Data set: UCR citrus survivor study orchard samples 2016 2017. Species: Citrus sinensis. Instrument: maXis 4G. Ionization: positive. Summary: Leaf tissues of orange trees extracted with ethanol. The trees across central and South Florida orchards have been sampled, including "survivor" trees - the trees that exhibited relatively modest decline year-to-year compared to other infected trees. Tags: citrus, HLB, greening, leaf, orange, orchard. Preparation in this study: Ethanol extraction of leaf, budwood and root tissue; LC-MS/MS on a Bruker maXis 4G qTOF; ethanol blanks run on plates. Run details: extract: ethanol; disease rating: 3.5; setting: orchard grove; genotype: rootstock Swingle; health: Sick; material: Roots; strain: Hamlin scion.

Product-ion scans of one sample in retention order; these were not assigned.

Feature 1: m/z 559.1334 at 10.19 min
mass/charge | Abund
:-: | :-:
121.031 | 3
164.145 | 2
225.047 | 3
227.040 | 2
244.059 | 2
244.110 | 2
250.154 | 2
266.218 | 2
268.989 | 2
285.017 | 2
286.013 | 2
287.008 | 1
289.142 | 2
300.065 | 2
301.211 | 1
323.093 | 2
357.077 | 3
364.093 | 2
373.102 | 6
375.103 | 2
386.092 | 2
399.722 | 2
431.057 | 2
476.383 | 2
493.993 | 2
494.392 | 2
500.767 | 2
512.672 | 2
514.879 | 2
518.179 | 2
538.790 | 2
549.157 | 2
551.879 | 2
557.226 | 2
557.317 | 5
559.133 | 100

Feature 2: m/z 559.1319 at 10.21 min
mass/charge | Abund
:-: | :-:
109.103 | 2
121.028 | 2
135.121 | 2
166.053 | 2
221.193 | 2
224.071 | 2
225.043 | 3
227.054 | 2
259.187 | 2
266.964 | 2
275.066 | 3
281.087 | 2
285.017 | 3
300.086 | 2
356.054 | 2
357.061 | 2
359.249 | 2
373.087 | 4
389.877 | 2
400.198 | 3
421.823 | 2
425.002 | 2
497.173 | 2
502.008 | 2
506.099 | 2
506.481 | 2
515.184 | 3
519.000 | 2
532.996 | 2
534.229 | 2
556.317 | 2
557.218 | 2
557.314 | 3
557.378 | 3
557.442 | 3
559.135 | 100

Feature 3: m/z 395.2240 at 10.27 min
mass/charge | Abund
:-: | :-:
90.977 | 6
91.058 | 6
95.082 | 8
121.100 | 5
156.089 | 5
163.929 | 5
191.089 | 4
211.077 | 4
211.105 | 4
212.121 | 4
214.102 | 5
227.088 | 5
231.105 | 5
250.140 | 5
267.127 | 4
274.896 | 6
279.131 | 5
283.093 | 8
284.172 | 7
296.064 | 4
309.156 | 5
327.159 | 5
329.880 | 6
331.045 | 4
337.180 | 15
338.185 | 11
339.156 | 10
342.867 | 6
354.173 | 4
365.174 | 20
366.189 | 10
367.153 | 5
367.235 | 9
368.241 | 7
378.232 | 6
395.223 | 100

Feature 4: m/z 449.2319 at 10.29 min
mass/charge | Abund
:-: | :-:
89.056 | 8
117.068 | 7
181.088 | 6
195.107 | 6
196.116 | 11
197.907 | 7
202.903 | 10
229.078 | 10
231.112 | 7
239.056 | 6
258.220 | 10
265.994 | 9
279.032 | 7
296.139 | 9
299.293 | 13
306.080 | 10
313.136 | 10
315.866 | 6
337.177 | 6
361.245 | 8
367.212 | 10
379.181 | 7
380.370 | 9
384.938 | 6
392.255 | 8
401.075 | 10
403.189 | 100
404.188 | 23
409.063 | 6
409.331 | 9
416.004 | 9
420.795 | 8
421.213 | 7
425.875 | 7
447.370 | 7
449.226 | 61

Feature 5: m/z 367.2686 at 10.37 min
mass/charge | Abund
:-: | :-:
96.094 | 6
110.970 | 3
120.027 | 6
130.100 | 6
131.006 | 11
149.011 | 10
154.069 | 5
163.129 | 3
163.149 | 2
165.060 | 4
183.116 | 3
191.028 | 4
193.151 | 5
196.118 | 3
198.926 | 3
199.023 | 3
199.110 | 2
203.025 | 8
221.038 | 3
234.234 | 3
243.149 | 9
249.259 | 4
257.187 | 3
259.098 | 10
263.178 | 4
265.148 | 5
300.022 | 3
324.183 | 2
325.137 | 4
341.240 | 3
341.307 | 4
365.138 | 14
367.268 | 100

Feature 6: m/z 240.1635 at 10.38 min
mass/charge | Abund
:-: | :-:
81.069 | 5
85.102 | 8
95.084 | 14
99.114 | 4
111.120 | 19
112.988 | 6
113.137 | 7
123.115 | 10
130.911 | 7
131.003 | 95
131.950 | 6
141.106 | 10
144.056 | 9
148.993 | 14
149.014 | 100
166.990 | 7
167.024 | 31
167.086 | 7
172.030 | 5
185.036 | 7
189.136 | 13
190.036 | 5
190.114 | 8
191.180 | 5
199.096 | 5
208.137 | 9
210.196 | 4
213.062 | 9
215.129 | 6
217.148 | 78
218.033 | 8
218.152 | 11
226.077 | 8
226.149 | 68
226.932 | 5

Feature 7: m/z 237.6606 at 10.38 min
mass/charge | Abund
:-: | :-:
80.059 | 7
85.100 | 5
95.083 | 9
99.119 | 9
109.104 | 5
131.000 | 6
149.012 | 25
165.165 | 6
167.020 | 14
177.139 | 7
194.066 | 5
199.835 | 3
206.103 | 10
208.143 | 19
217.147 | 46
226.154 | 100
226.949 | 3
233.900 | 5

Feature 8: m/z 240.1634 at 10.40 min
mass/charge | Abund
:-: | :-:
85.105 | 9
86.968 | 7
97.104 | 7
102.995 | 7
109.097 | 6
112.119 | 3
116.991 | 4
117.956 | 4
131.002 | 35
134.994 | 7
137.133 | 4
149.014 | 100
159.037 | 5
167.020 | 13
185.027 | 8
189.062 | 9
199.028 | 4
199.141 | 6
208.144 | 13
217.149 | 73
218.066 | 5
218.185 | 2
219.145 | 7
220.162 | 7
226.150 | 95
227.160 | 9
228.152 | 7
228.895 | 6
229.155 | 5

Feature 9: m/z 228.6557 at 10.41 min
mass/charge | Abund
:-: | :-:
85.100 | 7
124.120 | 8
129.069 | 13
139.075 | 7
142.992 | 9
145.019 | 8
145.070 | 7
145.961 | 8
148.031 | 7
152.064 | 6
158.104 | 6
159.044 | 6
163.965 | 14
165.101 | 6
169.068 | 13
173.035 | 10
175.039 | 100
176.040 | 9
176.989 | 10
182.013 | 7
186.967 | 9
187.039 | 38
187.075 | 7
188.047 | 7
191.038 | 7
194.124 | 9
198.067 | 10
200.049 | 15
201.057 | 18
201.097 | 8
208.146 | 7
211.079 | 16
213.054 | 48
214.063 | 28
217.152 | 10
224.143 | 9

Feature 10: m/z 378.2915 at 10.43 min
mass/charge | Abund
:-: | :-:
75.044 | 17
85.100 | 11
121.029 | 31
133.053 | 15
154.941 | 13
177.074 | 12
201.108 | 17
211.070 | 15
213.926 | 20
219.034 | 13
223.053 | 23
229.083 | 17
245.161 | 13
262.181 | 14
267.274 | 46
272.891 | 15
284.907 | 15
286.092 | 11
293.869 | 20
294.075 | 14
311.168 | 13
312.181 | 18
313.150 | 49
314.129 | 16
319.386 | 16
324.853 | 13
325.200 | 16
332.834 | 13
333.824 | 14
339.186 | 13
341.271 | 13
341.309 | 23
342.244 | 13
359.263 | 15
359.325 | 13
378.287 | 100

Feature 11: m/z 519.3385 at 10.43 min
mass/charge | Abund
:-: | :-:
125.100 | 1
133.148 | 2
154.084 | 1
159.034 | 1
168.080 | 3
170.105 | 1
174.137 | 1
178.058 | 2
180.080 | 3
181.091 | 8
182.094 | 2
183.106 | 4
184.117 | 2
196.113 | 18
197.117 | 2
209.130 | 1
210.133 | 2
211.973 | 1
214.128 | 1
222.131 | 3
225.065 | 1
237.152 | 3
250.160 | 2
252.177 | 100
253.180 | 25
266.156 | 2
267.159 | 2
323.164 | 1
353.194 | 2
375.208 | 1
381.297 | 1
427.817 | 1
433.219 | 1
446.273 | 2
517.321 | 3
519.339 | 7

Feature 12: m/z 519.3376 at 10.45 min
mass/charge | Abund
:-: | :-:
160.924 | 2
167.078 | 2
168.080 | 6
169.092 | 2
171.072 | 2
180.081 | 3
181.089 | 11
182.099 | 2
183.093 | 3
184.112 | 4
185.114 | 3
193.089 | 2
196.113 | 25
197.114 | 6
206.096 | 2
222.131 | 2
237.144 | 2
250.167 | 3
252.176 | 100
252.274 | 2
253.180 | 28
254.977 | 2
255.160 | 2
268.166 | 3
375.175 | 2
390.199 | 2
391.303 | 2
392.220 | 2
435.299 | 2
439.097 | 2
445.268 | 2
446.283 | 2
498.504 | 2
516.308 | 2
516.592 | 2
517.323 | 5

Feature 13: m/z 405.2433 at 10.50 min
mass/charge | Abund
:-: | :-:
177.054 | 1
182.977 | 1
184.084 | 1
185.054 | 1
189.058 | 1
197.062 | 2
198.070 | 1
210.072 | 1
211.077 | 4
213.055 | 1
216.078 | 1
220.096 | 1
221.101 | 1
222.141 | 1
225.097 | 1
227.074 | 5
228.081 | 1
230.107 | 1
239.110 | 1
239.814 | 1
241.089 | 1
243.074 | 2
243.103 | 30
244.109 | 5
262.092 | 1
275.160 | 1
281.121 | 1
283.135 | 1
307.127 | 1
341.963 | 1
342.078 | 1
354.876 | 1
357.184 | 1
373.134 | 1
373.213 | 2
405.243 | 100

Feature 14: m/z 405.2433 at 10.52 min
mass/charge | Abund
:-: | :-:
131.042 | 1
169.064 | 1
170.076 | 1
175.927 | 1
185.066 | 1
185.103 | 1
197.063 | 1
199.077 | 1
212.084 | 1
213.054 | 1
213.091 | 1
224.078 | 1
227.071 | 3
228.084 | 1
229.083 | 2
241.226 | 1
243.102 | 29
244.109 | 3
279.104 | 1
280.107 | 1
280.179 | 1
281.118 | 2
313.153 | 1
317.188 | 1
349.142 | 1
353.156 | 1
354.740 | 1
359.189 | 1
364.229 | 1
373.217 | 2
374.231 | 1
376.231 | 1
396.706 | 1
402.978 | 1
403.184 | 2
405.243 | 100

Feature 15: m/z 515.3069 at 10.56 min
mass/charge | Abund
:-: | :-:
99.870 | 3
138.152 | 3
168.083 | 7
169.093 | 3
180.076 | 4
181.093 | 4
194.097 | 5
195.108 | 4
206.097 | 8
208.082 | 3
218.103 | 4
220.116 | 8
223.066 | 3
234.130 | 20
235.111 | 3
235.139 | 8
236.141 | 14
237.113 | 3
238.161 | 5
250.161 | 100
251.163 | 10
251.210 | 4
260.142 | 5
261.162 | 3
264.139 | 3
266.155 | 14
267.163 | 4
267.780 | 3
332.221 | 3
341.239 | 3
395.213 | 4
413.193 | 4
449.268 | 4
498.310 | 5
499.307 | 5
515.305 | 17

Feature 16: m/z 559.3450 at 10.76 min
mass/charge | Abund
:-: | :-:
96.094 | 7
149.089 | 6
149.134 | 10
159.115 | 6
189.052 | 6
233.261 | 7
246.105 | 7
247.091 | 5
250.160 | 5
267.089 | 6
267.116 | 6
269.122 | 6
274.231 | 5
277.136 | 8
279.105 | 9
285.864 | 7
288.911 | 5
310.145 | 7
325.148 | 18
331.132 | 9
353.215 | 7
381.121 | 5
381.157 | 8
381.208 | 100
381.265 | 6
382.211 | 47
430.256 | 6
477.286 | 6
483.156 | 7
527.198 | 5
532.980 | 7
537.716 | 7
539.310 | 17
540.339 | 6
557.324 | 13
559.344 | 28

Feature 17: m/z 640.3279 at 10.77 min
mass/charge | Abund
:-: | :-:
105.069 | 10
115.075 | 8
150.053 | 14
161.133 | 11
166.050 | 100
167.059 | 15
177.054 | 8
187.035 | 8
188.042 | 10
203.070 | 35
229.089 | 9
245.083 | 17
248.161 | 10
252.181 | 11
258.105 | 8
266.157 | 10
275.091 | 8
297.147 | 9
374.170 | 8
393.181 | 12
396.254 | 50
397.258 | 20
401.746 | 9
402.665 | 8
457.285 | 10
464.769 | 9
470.397 | 13
511.272 | 8
554.254 | 9
563.324 | 9
611.879 | 10
620.033 | 8
620.852 | 9
637.396 | 8
638.605 | 8
640.329 | 88

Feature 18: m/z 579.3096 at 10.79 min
mass/charge | Abund
:-: | :-:
123.117 | 4
141.023 | 3
147.047 | 5
187.042 | 4
196.112 | 3
217.083 | 3
234.980 | 4
251.169 | 4
252.130 | 5
265.048 | 4
265.086 | 15
266.077 | 3
303.128 | 3
322.965 | 3
335.117 | 3
337.215 | 4
349.106 | 4
349.149 | 6
359.743 | 3
374.193 | 3
376.786 | 4
384.359 | 6
392.017 | 7
394.107 | 3
414.251 | 5
420.818 | 4
444.184 | 3
450.199 | 4
488.978 | 4
491.182 | 3
508.188 | 4
514.710 | 3
521.117 | 3
560.382 | 3
577.293 | 4
579.309 | 100

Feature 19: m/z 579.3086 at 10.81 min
mass/charge | Abund
:-: | :-:
95.047 | 4
147.069 | 6
173.099 | 7
177.168 | 5
188.112 | 5
194.144 | 5
194.988 | 5
246.090 | 5
250.157 | 5
251.068 | 6
265.090 | 20
310.216 | 8
313.096 | 8
313.142 | 6
334.119 | 10
337.214 | 5
349.136 | 16
349.221 | 5
403.131 | 5
411.261 | 5
419.177 | 6
421.158 | 6
443.740 | 5
462.842 | 5
464.355 | 6
502.797 | 5
507.789 | 5
519.167 | 5
528.073 | 6
535.691 | 5
540.067 | 5
542.345 | 5
556.698 | 5
557.201 | 8
576.802 | 5
579.314 | 100

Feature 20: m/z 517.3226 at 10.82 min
mass/charge | Abund
:-: | :-:
87.868 | 3
181.085 | 2
190.904 | 3
191.803 | 3
194.094 | 4
196.119 | 3
206.102 | 2
215.096 | 3
220.111 | 9
221.117 | 2
223.138 | 2
234.127 | 14
235.096 | 2
235.140 | 15
236.146 | 9
250.160 | 100
251.165 | 15
252.170 | 3
253.177 | 2
266.165 | 4
280.059 | 3
281.109 | 2
293.165 | 2
300.182 | 2
318.216 | 3
323.159 | 3
376.191 | 2
387.188 | 2
411.204 | 3
425.059 | 2
445.263 | 7
473.733 | 2
474.200 | 2
507.741 | 2
514.840 | 2
515.657 | 3

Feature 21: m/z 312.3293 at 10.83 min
mass/charge | Abund
:-: | :-:
83.086 | 7
88.080 | 11
90.975 | 9
110.073 | 5
113.094 | 8
151.079 | 12
156.178 | 13
173.060 | 7
181.153 | 9
211.877 | 4
214.108 | 7
215.030 | 9
224.909 | 11
243.092 | 8
270.007 | 7
270.281 | 10
271.889 | 6
273.226 | 10
304.027 | 8
310.303 | 5
312.331 | 100

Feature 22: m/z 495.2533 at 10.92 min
mass/charge | Abund
:-: | :-:
121.027 | 2
135.120 | 2
139.158 | 3
149.131 | 2
166.097 | 2
177.128 | 2
182.095 | 1
188.077 | 2
229.082 | 3
235.739 | 2
250.155 | 2
266.114 | 2
287.832 | 2
288.928 | 2
304.818 | 2
321.108 | 2
335.128 | 37
335.238 | 3
336.127 | 13
337.138 | 2
353.079 | 2
368.764 | 3
383.777 | 3
387.202 | 2
405.278 | 3
410.830 | 2
429.225 | 2
430.280 | 2
430.985 | 2
448.851 | 2
450.721 | 2
452.902 | 2
464.243 | 2
483.959 | 2
493.261 | 1
495.252 | 100

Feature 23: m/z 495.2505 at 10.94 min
mass/charge | Abund
:-: | :-:
121.106 | 3
150.092 | 2
167.089 | 4
195.107 | 4
209.101 | 2
222.130 | 4
234.127 | 3
252.179 | 4
258.078 | 2
262.804 | 2
265.182 | 3
287.070 | 2
288.926 | 3
298.675 | 3
316.204 | 3
317.109 | 4
321.101 | 2
333.259 | 3
335.076 | 3
335.125 | 47
336.133 | 6
336.299 | 2
337.136 | 4
353.066 | 4
370.205 | 3
373.134 | 3
389.997 | 4
395.358 | 5
404.704 | 3
412.834 | 3
424.697 | 3
433.019 | 3
460.295 | 3
493.198 | 3
493.348 | 3
495.252 | 100

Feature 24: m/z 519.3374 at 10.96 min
mass/charge | Abund
:-: | :-:
158.953 | 2
180.082 | 4
181.092 | 17
183.097 | 4
196.115 | 20
196.965 | 3
197.117 | 5
222.131 | 4
224.127 | 3
236.144 | 4
239.784 | 2
250.166 | 3
252.010 | 3
252.177 | 100
253.179 | 19
254.184 | 4
254.803 | 3
257.012 | 3
264.186 | 3
266.151 | 3
268.171 | 4
280.927 | 3
290.100 | 3
309.135 | 3
314.843 | 3
317.126 | 3
340.158 | 3
397.237 | 5
425.764 | 4
447.168 | 3
447.283 | 6
455.138 | 3
465.006 | 3
485.204 | 4
495.936 | 3
499.873 | 3

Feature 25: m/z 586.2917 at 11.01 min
mass/charge | Abund
:-: | :-:
87.047 | 4
118.085 | 3
119.047 | 4
121.031 | 5
130.039 | 3
159.124 | 4
181.091 | 4
182.102 | 3
185.065 | 3
192.084 | 3
226.121 | 3
253.132 | 4
259.094 | 4
268.168 | 3
272.197 | 3
282.151 | 3
285.224 | 5
310.117 | 6
316.819 | 3
337.947 | 3
339.104 | 4
341.265 | 3
345.249 | 3
382.006 | 4
403.193 | 50
404.195 | 5
405.185 | 4
458.701 | 3
523.990 | 4
524.426 | 4
532.703 | 3
568.482 | 3
583.332 | 5
583.355 | 4
584.421 | 4
586.294 | 100

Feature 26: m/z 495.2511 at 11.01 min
mass/charge | Abund
:-: | :-:
83.085 | 3
133.099 | 3
159.115 | 1
220.119 | 2
234.129 | 2
259.113 | 3
265.083 | 4
267.077 | 4
294.061 | 3
298.151 | 3
328.027 | 2
334.289 | 2
335.069 | 2
335.127 | 65
336.133 | 29
336.393 | 2
347.690 | 2
353.139 | 6
360.205 | 4
371.791 | 2
418.874 | 5
427.874 | 2
428.701 | 3
431.080 | 4
431.991 | 4
448.786 | 3
450.983 | 3
465.674 | 3
469.947 | 3
477.161 | 2
492.069 | 3
492.308 | 2
493.468 | 3
495.253 | 100

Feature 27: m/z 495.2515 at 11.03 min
mass/charge | Abund
:-: | :-:
83.083 | 2
95.009 | 2
97.101 | 2
116.970 | 2
133.977 | 2
157.098 | 2
177.131 | 3
184.888 | 5
238.167 | 2
241.034 | 2
250.160 | 7
265.160 | 2
267.125 | 2
300.979 | 2
302.190 | 2
307.109 | 2
311.126 | 3
313.140 | 2
335.126 | 61
336.132 | 12
336.967 | 2
341.242 | 3
342.247 | 3
371.753 | 2
409.227 | 3
432.313 | 2
440.833 | 2
449.280 | 2
456.419 | 2
471.566 | 2
475.370 | 3
477.270 | 2
482.261 | 2
483.862 | 2
493.221 | 2
495.251 | 100

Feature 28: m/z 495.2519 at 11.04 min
mass/charge | Abund
:-: | :-:
145.102 | 4
162.909 | 4
222.105 | 3
253.052 | 2
265.085 | 3
267.098 | 3
272.076 | 3
302.202 | 3
303.816 | 2
314.140 | 3
324.248 | 2
329.233 | 4
330.781 | 3
335.046 | 3
335.132 | 35
336.120 | 12
336.283 | 3
337.137 | 4
353.134 | 4
366.119 | 3
368.285 | 3
371.084 | 2
374.714 | 4
377.170 | 3
389.696 | 3
428.739 | 3
443.438 | 2
447.725 | 3
449.981 | 2
454.132 | 2
455.297 | 3
469.000 | 3
471.779 | 2
482.774 | 4
491.992 | 4
495.255 | 100

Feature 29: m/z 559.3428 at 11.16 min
mass/charge | Abund
:-: | :-:
113.059 | 4
200.049 | 3
209.094 | 3
217.087 | 3
241.052 | 6
245.119 | 4
259.095 | 3
269.082 | 3
283.096 | 3
283.136 | 6
284.097 | 2
284.159 | 3
295.103 | 3
295.141 | 2
297.123 | 3
297.148 | 4
313.144 | 6
314.154 | 4
325.085 | 3
325.142 | 13
326.159 | 3
339.159 | 9
340.164 | 3
353.214 | 4
381.041 | 3
381.153 | 7
381.208 | 100
382.210 | 26
382.416 | 3
383.212 | 5
396.359 | 3
491.294 | 3
517.312 | 4
519.038 | 3
556.447 | 3
559.342 | 15

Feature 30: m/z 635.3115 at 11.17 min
mass/charge | Abund
:-: | :-:
194.096 | 5
196.112 | 3
250.160 | 7
251.173 | 2
252.173 | 17
253.185 | 3
267.054 | 4
268.064 | 2
280.065 | 4
284.056 | 4
293.097 | 2
294.077 | 2
306.082 | 3
310.073 | 5
310.107 | 26
311.068 | 2
311.110 | 8
323.086 | 3
338.103 | 46
339.106 | 14
340.119 | 11
341.125 | 4
390.133 | 3
390.149 | 3
505.210 | 3
521.210 | 2
587.259 | 8
588.262 | 5
589.271 | 72
590.177 | 2
590.276 | 25
591.273 | 3
633.153 | 2
633.200 | 3
633.298 | 25
635.310 | 100

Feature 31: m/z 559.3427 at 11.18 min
mass/charge | Abund
:-: | :-:
161.133 | 6
163.913 | 4
169.102 | 3
177.125 | 5
187.014 | 3
188.871 | 5
198.124 | 7
207.102 | 10
209.997 | 5
222.130 | 11
226.065 | 4
229.051 | 4
236.145 | 10
245.117 | 4
245.194 | 4
260.149 | 7
269.114 | 4
279.153 | 4
284.096 | 4
297.117 | 5
299.130 | 3
313.146 | 7
325.146 | 15
326.141 | 4
334.977 | 4
340.159 | 4
353.210 | 12
381.156 | 8
381.206 | 100
382.212 | 23
415.227 | 5
448.252 | 4
516.190 | 4
517.318 | 12
528.310 | 4
559.346 | 14

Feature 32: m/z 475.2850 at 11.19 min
mass/charge | Abund
:-: | :-:
109.103 | 6
115.966 | 3
119.088 | 3
172.122 | 4
175.147 | 4
197.048 | 3
203.035 | 22
203.175 | 4
215.038 | 7
229.201 | 4
257.017 | 3
257.084 | 46
258.085 | 4
259.094 | 15
260.103 | 5
270.090 | 7
271.096 | 12
271.135 | 7
272.098 | 4
273.114 | 6
274.118 | 3
282.095 | 3
297.113 | 9
311.127 | 4
312.941 | 4
313.144 | 100
314.146 | 24
325.144 | 8
342.143 | 4
365.181 | 4
407.234 | 5
408.240 | 4
419.165 | 4
419.219 | 19
473.422 | 3
475.286 | 92

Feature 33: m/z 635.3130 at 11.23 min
mass/charge | Abund
:-: | :-:
181.095 | 2
194.096 | 3
196.112 | 4
242.041 | 2
250.164 | 3
251.169 | 3
252.177 | 30
253.180 | 5
254.043 | 2
255.050 | 2
267.058 | 2
268.064 | 2
280.060 | 4
284.055 | 3
292.099 | 2
296.094 | 3
308.090 | 3
310.072 | 5
310.108 | 36
311.109 | 7
324.087 | 3
325.094 | 2
338.103 | 67
339.107 | 13
340.116 | 17
390.138 | 2
391.140 | 3
505.215 | 2
521.202 | 2
549.246 | 3
587.258 | 3
588.265 | 3
589.270 | 74
590.274 | 27
591.283 | 4
635.312 | 100

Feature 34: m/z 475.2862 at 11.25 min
mass/charge | Abund
:-: | :-:
121.102 | 1
133.104 | 3
149.135 | 1
161.134 | 2
189.165 | 1
203.035 | 5
215.035 | 1
215.072 | 2
217.051 | 3
229.056 | 2
229.192 | 1
231.065 | 1
243.066 | 2
245.082 | 2
257.082 | 7
258.088 | 2
259.099 | 10
260.099 | 2
271.097 | 6
273.115 | 2
285.114 | 1
285.151 | 1
287.131 | 1
293.078 | 1
297.116 | 4
299.123 | 1
311.130 | 1
312.130 | 1
313.145 | 60
314.147 | 13
315.152 | 1
325.143 | 2
337.145 | 1
419.223 | 6
420.228 | 2
475.285 | 100

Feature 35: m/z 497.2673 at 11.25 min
mass/charge | Abund
:-: | :-:
120.965 | 1
128.069 | 1
131.146 | 1
151.099 | 1
158.974 | 1
172.053 | 1
194.159 | 1
203.155 | 1
206.105 | 1
220.112 | 2
228.791 | 1
229.046 | 1
234.135 | 2
235.137 | 3
242.305 | 1
250.160 | 18
251.070 | 1
251.166 | 2
258.120 | 1
266.052 | 1
335.128 | 1
344.080 | 1
372.962 | 1
375.180 | 1
393.102 | 1
446.791 | 1
451.219 | 1
474.662 | 1
490.821 | 1
492.071 | 1
494.319 | 1
494.575 | 1
495.232 | 1
495.367 | 1
495.575 | 1
497.266 | 100

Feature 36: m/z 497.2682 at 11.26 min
mass/charge | Abund
:-: | :-:
117.960 | 2
162.907 | 1
168.089 | 1
172.093 | 1
178.141 | 1
179.086 | 2
190.896 | 1
194.096 | 1
195.106 | 1
208.109 | 1
218.098 | 2
220.113 | 8
221.118 | 3
234.130 | 7
235.138 | 8
236.024 | 1
244.827 | 2
249.942 | 2
250.078 | 2
250.160 | 66
251.127 | 3
251.162 | 10
254.199 | 2
267.097 | 1
290.194 | 3
335.126 | 5
336.129 | 2
364.987 | 2
388.057 | 2
430.986 | 2
431.755 | 2
448.691 | 2
449.746 | 1
494.562 | 4
495.352 | 2
497.270 | 100

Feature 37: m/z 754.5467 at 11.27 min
mass/charge | Abund
:-: | :-:
85.064 | 2
117.096 | 2
184.077 | 5
202.095 | 2
250.168 | 2
269.022 | 2
281.084 | 2
294.108 | 2
301.094 | 2
302.827 | 2
321.300 | 2
329.144 | 2
335.143 | 2
338.167 | 2
339.184 | 2
349.070 | 3
366.169 | 3
394.785 | 2
396.094 | 2
404.739 | 3
419.122 | 2
462.005 | 2
483.196 | 2
489.887 | 2
497.254 | 5
622.259 | 2
635.240 | 2
695.333 | 2
708.554 | 2
711.966 | 5
735.603 | 3
751.492 | 2
751.617 | 2
752.488 | 2
752.646 | 3
754.545 | 100

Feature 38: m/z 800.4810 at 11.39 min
mass/charge | Abund
:-: | :-:
167.039 | 4
168.087 | 3
181.091 | 10
195.104 | 6
196.113 | 12
223.123 | 2
234.132 | 4
235.133 | 5
235.234 | 3
236.137 | 4
250.068 | 3
250.160 | 31
251.162 | 14
252.176 | 96
252.229 | 3
253.118 | 3
253.177 | 26
254.186 | 3
267.166 | 2
274.158 | 3
317.201 | 3
347.173 | 3
413.140 | 3
413.180 | 5
413.269 | 100
414.270 | 21
499.311 | 3
515.302 | 5
515.610 | 2
517.289 | 3
517.336 | 10
518.340 | 2
614.384 | 4
796.538 | 3
798.352 | 3
800.476 | 7

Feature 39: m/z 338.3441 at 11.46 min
mass/charge | Abund
:-: | :-:
83.024 | 52
98.045 | 84
100.077 | 55
111.119 | 100
124.897 | 73
125.152 | 39
142.128 | 73
149.133 | 66
153.132 | 73
155.183 | 50
163.147 | 43
170.025 | 45
170.159 | 39
200.031 | 57
212.203 | 73
229.091 | 39
255.859 | 30
256.270 | 36
262.868 | 59
273.980 | 52
295.263 | 34
303.310 | 57
321.215 | 45
326.923 | 59
335.804 | 36
336.145 | 52

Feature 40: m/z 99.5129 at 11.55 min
mass/charge | Abund
:-: | :-:
88.503 | 11
97.010 | 51
98.005 | 33
99.517 | 100
